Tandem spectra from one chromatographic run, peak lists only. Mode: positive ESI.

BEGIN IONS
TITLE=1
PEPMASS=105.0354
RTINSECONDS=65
80.9622 119
105.0359 999
END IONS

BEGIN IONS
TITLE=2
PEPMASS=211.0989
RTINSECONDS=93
105.0335 282
106.0235 50
109.1043 51
122.0577 47
135.1201 54
149.0602 999
150.0313 34
150.0546 75
151.1453 35
167.0675 73
183.1507 64
186.9505 44
193.0540 56
194.1317 42
195.1236 38
199.0574 50
200.9530 33
END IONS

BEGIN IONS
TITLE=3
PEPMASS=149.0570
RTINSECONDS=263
80.9523 14
105.0361 102
124.9658 17
149.0603 999
END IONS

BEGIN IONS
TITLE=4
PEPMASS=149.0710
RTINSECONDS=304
105.0347 208
141.9689 9
149.0686 999
END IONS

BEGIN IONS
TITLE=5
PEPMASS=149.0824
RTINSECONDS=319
86.2947 38
105.0489 111
105.1684 10
149.0817 999
END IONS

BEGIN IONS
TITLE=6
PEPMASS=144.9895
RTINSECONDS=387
103.9587 74
121.9717 585
122.9758 33
123.9784 42
144.9897 999
END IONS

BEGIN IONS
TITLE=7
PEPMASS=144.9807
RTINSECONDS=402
121.9345 55
121.9666 679
122.9723 53
123.9556 32
131.9634 155
144.9786 999
END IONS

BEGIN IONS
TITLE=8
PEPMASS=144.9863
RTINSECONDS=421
103.9588 59
121.9685 408
123.9544 23
131.9685 20
144.9839 999
END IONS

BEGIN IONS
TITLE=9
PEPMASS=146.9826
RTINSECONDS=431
105.9513 97
106.0560 34
121.9600 25
123.9654 546
124.0063 37
128.1037 24
133.9575 101
146.9828 999
END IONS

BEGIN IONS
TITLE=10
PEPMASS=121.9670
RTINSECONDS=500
103.9487 999
END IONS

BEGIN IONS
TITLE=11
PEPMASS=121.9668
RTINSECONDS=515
103.9538 76
104.9608 89
121.9668 999
END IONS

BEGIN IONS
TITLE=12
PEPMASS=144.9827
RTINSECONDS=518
103.9566 70
121.9654 873
122.9704 39
123.9665 42
131.9655 138
144.9806 999
END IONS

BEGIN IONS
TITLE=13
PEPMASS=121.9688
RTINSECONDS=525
81.1668 87
91.4464 121
121.9680 999
END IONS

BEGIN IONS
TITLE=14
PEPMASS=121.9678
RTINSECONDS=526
100.9359 131
121.9663 999
END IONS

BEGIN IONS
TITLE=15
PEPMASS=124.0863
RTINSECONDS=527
105.9603 34
124.0853 999
END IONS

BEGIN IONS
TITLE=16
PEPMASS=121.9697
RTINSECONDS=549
103.9603 232
121.9695 999
END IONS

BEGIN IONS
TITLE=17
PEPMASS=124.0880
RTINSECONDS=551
123.0885 120
123.9303 32
123.9688 252
124.0324 44
124.0871 999
END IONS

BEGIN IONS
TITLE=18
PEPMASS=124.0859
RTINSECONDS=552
123.0555 27
123.9600 124
124.0506 123
124.0857 999
END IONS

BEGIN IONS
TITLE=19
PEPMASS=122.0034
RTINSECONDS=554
100.9793 74
103.9802 118
122.0025 999
END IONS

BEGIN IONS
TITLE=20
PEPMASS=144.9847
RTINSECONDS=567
103.9571 82
121.9695 448
123.9691 31
131.9633 119
144.9848 999
END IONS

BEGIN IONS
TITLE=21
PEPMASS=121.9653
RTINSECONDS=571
103.9551 78
105.0655 109
121.9644 999
END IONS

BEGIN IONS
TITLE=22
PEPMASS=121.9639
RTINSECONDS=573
113.0841 43
121.9652 999
END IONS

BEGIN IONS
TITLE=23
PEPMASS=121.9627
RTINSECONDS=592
103.9366 73
103.9583 82
121.9654 999
END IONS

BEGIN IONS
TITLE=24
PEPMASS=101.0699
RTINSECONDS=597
101.0672 999
101.3220 23
END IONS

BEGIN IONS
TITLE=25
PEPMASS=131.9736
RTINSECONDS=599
89.9033 196
104.0287 50
116.9713 581
120.9620 128
121.9360 136
121.9666 999
123.8735 78
END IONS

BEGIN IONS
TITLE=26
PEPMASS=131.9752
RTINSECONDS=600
90.9040 161
102.9560 128
103.9544 246
108.9142 109
111.0123 173
121.9447 216
121.9688 999
122.9627 170
123.9573 161
131.9784 167
END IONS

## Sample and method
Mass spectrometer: maXis
Run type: blank
Method: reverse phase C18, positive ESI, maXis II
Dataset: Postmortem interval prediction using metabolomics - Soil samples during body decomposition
